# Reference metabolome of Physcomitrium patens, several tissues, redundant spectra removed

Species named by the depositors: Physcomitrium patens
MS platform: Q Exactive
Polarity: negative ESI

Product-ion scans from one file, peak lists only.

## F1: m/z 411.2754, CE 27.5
59.0124,100

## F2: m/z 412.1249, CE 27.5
59.0124,21
61.9868,1
71.0124,5
73.0279,3
85.0279,3
93.0332,1
96.9588,1
99.0073,1
101.0230,2
106.0410,14
107.0489,100
108.0204,2
108.0521,3
113.0230,2
119.0486,2
121.0280,3
136.0337,1
136.0756,73
137.0790,2
161.0594,2
164.0149,1
164.0707,95
165.0742,3
208.0609,67
209.0643,2
232.0616,1
370.1139,2
412.1251,72

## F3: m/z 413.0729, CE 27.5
59.0125,1
93.0331,1
109.0281,1
121.0282,11
137.0232,12
164.0106,5
165.0183,100
165.0741,1
166.0213,2
179.0341,2
207.0295,3
327.0723,1
369.0829,46
370.0859,2

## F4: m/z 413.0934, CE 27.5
59.0124,30
71.0123,9
78.9574,7
89.0232,4
96.0613,3
96.9585,4
96.9681,4
131.0815,31
172.0092,14
173.1038,8
196.0571,21
201.0249,17
217.0024,4
227.0720,4
231.0832,6
238.0683,100
247.1940,4
255.0950,91
256.0969,8
273.1067,16
315.1161,22
351.1766,4

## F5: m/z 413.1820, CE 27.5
59.0124,100
69.0332,2
71.0124,34
73.0280,88
75.0073,1
83.0124,20
85.0279,4
87.0073,1
89.0229,7
93.0695,2
95.0124,1
97.0281,2
101.0230,61
113.0231,13
119.0339,3
119.0850,1
125.0230,2
131.0336,5
143.0338,4
147.1169,19
149.0445,4
155.0337,2
161.0445,9
191.1069,18
209.1174,1
413.1817,9

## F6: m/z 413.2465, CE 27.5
59.0123,33
163.1116,54
175.8391,30
235.9671,27
286.0098,27
339.2020,41
353.2125,100
383.3059,28

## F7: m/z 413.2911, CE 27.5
59.0124,100

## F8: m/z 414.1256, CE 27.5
59.0125,3
61.9869,100
71.0124,2
85.0281,4
89.0231,5
101.0231,2
113.0231,1
119.0341,2
167.0342,2
171.0655,1
179.0555,3
265.0920,3
351.1319,2

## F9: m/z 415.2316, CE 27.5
74.9896,5
77.0052,66
147.0801,2
149.0963,2
161.0960,1
163.1116,2
187.1113,2
279.1404,1
280.1463,2
309.2224,2
337.2177,100
338.2215,5
415.2313,14

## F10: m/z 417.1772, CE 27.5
59.0124,100
71.0123,2
72.0076,1
73.0280,2
74.0234,5
75.0073,1
85.0283,1
87.0076,1
96.9588,2
101.0229,2
102.0548,1
113.0106,2
113.0233,1
116.0491,3
128.0341,5
143.0453,1
146.0453,1
157.1340,1
170.0814,4
197.1300,1
203.0821,2
215.1397,5
255.1514,1
289.1213,2
299.1418,1
306.0786,1
344.1982,22
417.1749,2

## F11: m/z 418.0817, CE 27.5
59.0125,3
71.0122,1
72.9915,1
75.0073,19
88.9867,1
89.0231,4
96.9585,2
117.0180,2
120.0113,1
128.0343,3
133.0281,2
134.9815,1
135.0287,100
136.0321,1
161.0233,4
179.0341,6
297.0617,20
298.0660,1

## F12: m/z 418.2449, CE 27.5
53.0835,3
55.0175,20
58.0284,56
59.0124,82
71.0123,8
73.0281,30
75.0076,3
83.0124,83
86.0230,4
100.0388,5
101.0231,16
113.0231,8
140.0340,10
142.0498,100
215.1647,90
257.1764,9

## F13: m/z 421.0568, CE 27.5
59.0124,10
93.0331,7
119.0124,2
121.0282,11
133.0282,4
133.0647,1
137.0233,5
143.0487,2
147.0440,2
149.0233,5
161.0599,3
171.0444,4
171.1020,2
172.1049,2
174.0309,3
175.0029,3
175.0390,2
177.0184,100
178.0221,2
188.0474,1
189.0551,9
199.0393,6
202.9979,9
211.0393,2
217.0499,6
227.0344,1
243.0297,8
421.0567,97

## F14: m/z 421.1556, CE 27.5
50.9095,8
59.0122,10
61.9870,17
72.9919,9
79.9559,10
218.2600,10
265.0637,10
280.9127,10
380.2564,13
386.3624,10
421.1565,100

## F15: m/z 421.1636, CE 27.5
59.0124,31
60.0157,3
61.0166,2
61.9869,100
71.0124,2
73.0279,2
74.0232,2
75.0073,2
78.9576,2
89.0228,2
100.0389,2
101.0230,3
113.0226,2
116.0493,2
128.0342,2
130.0497,4
174.0410,1
217.1441,2
232.2915,1
239.2372,2
241.0971,4
345.2003,2
346.2039,7
347.2059,2
357.7930,2
379.1939,3
393.2903,2
421.1623,6

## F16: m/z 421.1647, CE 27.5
59.0124,47
59.0724,2
61.9869,14
70.0284,9
71.0123,5
71.0489,10
73.0281,4
74.0232,4
75.0571,3
85.0282,4
87.0549,4
96.9587,3
99.0439,4
101.0231,5
116.0340,8
116.0709,5
128.0352,4
130.0320,13
140.0340,4
146.0811,85
203.1283,43
217.1190,12
277.1229,100
278.1255,4
349.7135,4
393.8295,4
421.1697,39

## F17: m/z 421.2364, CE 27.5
163.0597,1
163.1118,100
164.1154,2
339.2332,65
340.2365,3

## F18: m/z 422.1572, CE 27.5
59.0123,2
72.0076,2
82.0283,1
84.0441,2
91.0539,1
109.0392,5
112.0391,1
127.0500,17
128.0340,100
128.0732,1
129.0375,1
147.0440,11
164.0706,21
173.0213,1
231.1150,1
239.0674,2
249.1248,1
257.0930,2
275.1040,24
276.1072,1
293.1145,11
386.1358,4
404.1467,6
422.1580,14

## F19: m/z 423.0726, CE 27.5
59.0124,6
93.0330,3
117.0333,10
119.0489,4
121.0280,7
135.0440,20
145.0283,43
146.0814,10
147.0438,7
158.0356,3
159.0440,11
161.0235,4
173.0598,3
174.0311,6
175.0391,56
177.0184,71
177.0533,3
189.0549,11
193.0499,37
201.0190,4
217.0500,69
219.0292,24
243.0303,5
245.0459,10
261.0404,100
262.0435,4
277.1237,8
423.0722,69

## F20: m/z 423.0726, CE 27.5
59.0124,6
93.0330,3
117.0333,10
119.0489,4
121.0280,7
135.0440,20
145.0283,43
146.0814,10
147.0438,7
158.0356,3
159.0440,11
161.0235,4
173.0598,3
174.0311,6
175.0391,56
177.0184,71
177.0533,3
189.0549,11
193.0499,37
201.0190,4
217.0500,69
219.0292,24
243.0303,5
245.0459,10
261.0404,100
262.0435,4
277.1237,8
423.0722,69

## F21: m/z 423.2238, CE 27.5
59.0124,100
113.0232,1
121.0281,5
279.0200,2
300.1174,1
341.0355,2
363.2047,1

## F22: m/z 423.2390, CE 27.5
59.0124,100
71.0124,5
73.0281,2
78.9577,1
85.0281,2
89.0231,4
101.0231,5
113.0233,2
119.0337,2
125.0234,1
161.0443,1
367.1379,1

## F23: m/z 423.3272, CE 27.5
205.1592,100
205.2370,1
206.1628,3
423.3275,63

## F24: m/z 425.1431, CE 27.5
59.0125,2
72.0076,19
100.0026,100
100.0287,1
100.0389,7
128.0342,2
144.0291,88
145.0324,1
148.0614,2
161.0233,3

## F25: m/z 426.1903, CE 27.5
59.0125,100
71.0125,15
72.0158,11
73.0281,55
83.0125,50
101.0232,37
113.0237,15
142.0498,48
187.1330,79
221.1547,27
222.1595,19
366.1993,31
383.2075,20
384.2113,43
426.1890,27

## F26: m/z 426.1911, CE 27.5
58.0283,11
59.0125,74
65.8814,12
73.0282,41
78.9576,14
83.0124,60
100.0394,21
101.0232,53
102.0548,20
113.0233,20
140.0345,16
142.0500,100
171.1135,14
174.1787,15
187.1335,70
202.0726,27
229.1445,19
384.8586,17
390.2036,17
426.1904,55

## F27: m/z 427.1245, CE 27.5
59.0124,4
119.0156,1
119.0489,100
120.0521,2
163.0390,68
164.0423,1
281.0882,2
367.1034,9

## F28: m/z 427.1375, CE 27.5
57.0333,1
59.0124,100
71.0123,9
73.0281,4
83.0125,2
85.0279,5
89.0230,4
96.9589,2
99.0073,1
101.0229,8
113.0230,5
135.0448,1
147.0443,4
161.0452,3
179.0341,6
237.1692,1
287.1521,1
305.1604,12
305.1912,1
347.1713,6
383.0996,1

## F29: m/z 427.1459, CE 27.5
59.0124,48
71.0124,44
73.0280,21
75.0072,13
78.9575,10
83.0124,5
85.0281,14
87.0072,4
89.0230,39
93.0331,7
96.9587,100
97.0282,5
101.0230,46
113.0230,25
117.0180,7
119.0337,16
119.0488,4
122.0360,22
131.0340,5
143.0337,4
161.0443,19
179.0552,23
180.0657,41
221.0661,39
263.0773,4
329.0870,10
383.1199,14
427.1460,78

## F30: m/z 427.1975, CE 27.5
57.0332,5
59.0124,100
61.9869,4
71.0124,23
73.0281,27
83.0127,10
87.0076,5
89.0232,13
96.9591,4
99.0441,5
101.0230,39
113.0231,11
116.9711,63
119.0343,7
123.0801,4
128.0343,3
131.0342,3
137.0966,5
143.0341,5
149.0244,4
161.0446,6
165.0911,82
176.9923,5
187.1123,6
223.1351,5
256.1947,3
341.0759,12
385.1868,4

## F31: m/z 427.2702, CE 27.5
59.0124,100
293.2119,3

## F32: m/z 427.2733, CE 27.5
50.0131,25
59.0126,58
89.0230,26
342.1809,52
427.2744,100

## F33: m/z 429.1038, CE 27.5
59.0124,17
109.0281,6
109.0645,4
119.0490,5
121.0282,8
122.0363,2
128.0339,1
135.0440,5
137.0596,32
181.0498,100
182.0531,2
385.1143,8

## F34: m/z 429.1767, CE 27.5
59.0125,9
71.0122,3
73.0280,5
85.0280,2
89.0230,2
95.0488,1
101.0228,2
109.0642,1
113.0227,1
128.0340,2
163.1116,5
181.1226,23
207.1027,2
223.1333,2
225.1129,100
226.1158,1
249.1151,1
267.1234,2
429.1751,2

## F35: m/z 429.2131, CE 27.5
59.0124,100
71.0124,8
73.0282,2
87.0074,2
89.0230,14
101.0232,5
113.0232,5
119.0337,5
128.0342,1
179.0558,2

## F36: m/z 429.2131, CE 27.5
57.0331,2
59.0124,100
71.0124,12
71.0488,3
73.0281,11
83.0124,4
85.0281,6
87.0074,3
89.0229,3
99.0075,1
101.0231,12
113.0231,6
123.0802,1
137.0959,3
151.1121,5
153.0913,2
161.0443,4
163.1117,5
181.1225,5
195.1380,5
197.1543,2
207.1385,3
225.1493,37
307.1760,4
349.1885,4
369.1916,3
387.2026,15
429.2135,13

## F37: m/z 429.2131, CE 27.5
57.0333,2
59.0124,100
60.0161,2
69.0331,1
71.0124,21
73.0280,17
83.0125,6
85.0280,7
87.0076,4
89.0230,19
95.0128,2
101.0230,27
105.0335,2
113.0231,11
119.0337,10
128.0345,2
137.0959,2
143.0344,3
149.0237,1
161.0446,6
165.0913,10
166.0944,6
167.0346,2
167.0978,3
179.0558,3
369.1907,2
387.2024,25
429.2108,2

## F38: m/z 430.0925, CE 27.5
79.9559,2
96.9587,100
96.9832,1
128.0342,4
332.1253,2
352.0614,2
370.0718,3
430.0926,2

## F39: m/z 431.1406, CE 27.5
59.0124,5
60.9916,2
71.0124,3
88.9866,17
89.0229,100
89.0445,1
90.0263,1
101.0230,2
113.0231,2
119.0337,3
128.0341,2
179.0555,4
341.1090,17
342.1130,1

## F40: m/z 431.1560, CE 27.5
59.0124,100
71.0124,7
73.0281,17
83.0122,3
89.0230,2
96.9585,4
101.0230,12
113.0231,2
128.0344,2
133.0126,1
152.0470,5
157.1337,1
161.0445,3
165.0911,43
167.0705,7
364.9271,1

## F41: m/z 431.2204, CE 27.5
78.9576,51
96.9681,6
150.9789,2
152.9463,1
152.9947,100
171.0054,4
431.2208,5

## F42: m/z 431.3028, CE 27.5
59.0124,100
130.0861,1
157.1336,4
357.2670,2

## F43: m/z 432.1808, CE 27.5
58.0284,11
59.0124,12
71.0125,4
74.0233,22
86.0232,9
87.0549,6
99.0550,24
101.0706,4
102.0547,4
127.0500,5
128.0341,65
135.0553,7
141.0654,5
143.0450,94
146.0448,9
153.0659,6
160.0064,20
167.0454,6
177.0328,8
179.0452,17
210.0879,17
254.0782,25
272.0890,40
288.0662,12
306.0766,100
347.1715,8
389.1815,14
432.1803,7

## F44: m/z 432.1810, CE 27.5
57.0332,1
59.0124,9
61.9869,2
71.0124,3
73.0282,2
78.9742,1
82.0282,5
99.0549,5
127.0499,5
128.0341,100
128.0704,2
136.1124,1
140.0708,1
152.8885,1
158.0261,2
160.0602,1
169.0972,3
175.0537,3
176.0377,3
178.0865,6
179.1182,2
180.1013,2
197.1293,1
226.0903,7
227.1214,3
241.1195,2
271.1127,4
432.1809,62

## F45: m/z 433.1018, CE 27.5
59.0124,18
61.9868,2
71.0124,2
73.0103,2
73.0280,1
75.0074,1
78.9576,3
79.9560,2
85.0279,1
89.0228,1
96.9296,1
96.9587,100
101.0229,2
114.9327,2
128.0340,4
135.0287,2
171.0761,2
173.0986,1
249.0540,1
249.1336,1
347.1023,5
347.1709,1
389.1813,1

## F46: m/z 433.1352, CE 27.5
59.0124,36
60.0159,2
61.9868,3
71.0123,2
85.0280,1
89.0228,1
96.9588,13
101.0231,2
109.9998,5
113.0229,3
124.0155,1
125.0232,5
128.0347,2
137.9946,9
139.0025,8
152.0105,1
153.0182,100
154.0263,10
155.0349,1
163.0393,1
167.0340,7
168.0418,46
169.0496,42
170.0097,1
179.0339,1
183.0288,3
184.0315,2
373.1138,20

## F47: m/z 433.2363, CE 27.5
78.9576,50
96.9682,6
150.9790,2
152.9948,100
153.0419,1
171.0055,4
279.2328,1
433.2364,7

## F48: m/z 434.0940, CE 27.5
59.0124,9
61.9869,100
71.0124,2
99.0435,2
101.0231,1
108.0204,4
109.0281,5
121.0284,1
122.0360,11
123.0439,67
124.0472,1
137.0231,3
165.0550,1
203.0558,2
230.0431,2
327.1087,3

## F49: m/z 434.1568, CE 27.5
59.0124,5
71.0123,15
88.0389,20
106.0648,6
114.0183,8
115.0023,22
118.0647,5
132.0290,50
134.0599,48
136.0755,14
149.0709,2
151.0866,2
159.0552,5
161.0708,2
177.0660,75
178.0502,7
179.0817,19
187.0867,12
189.1027,5
205.0977,4
231.0770,17
233.0924,3
249.0878,5
275.0677,13
277.0831,6
293.0781,100
294.0807,3
295.0934,11

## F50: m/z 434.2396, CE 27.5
59.0124,62
74.0232,3
116.0340,5
126.0549,3
140.0342,4
215.1648,100
216.1683,2
260.1239,1
434.2396,2

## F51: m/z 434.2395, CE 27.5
59.0124,63
70.0284,2
74.0233,11
84.0440,2
98.0234,1
98.0600,1
99.0074,5
112.0390,2
116.0340,12
126.0549,4
140.0341,11
215.1648,100
216.1675,3
218.0660,1
236.0772,1
260.1240,1
434.2420,4
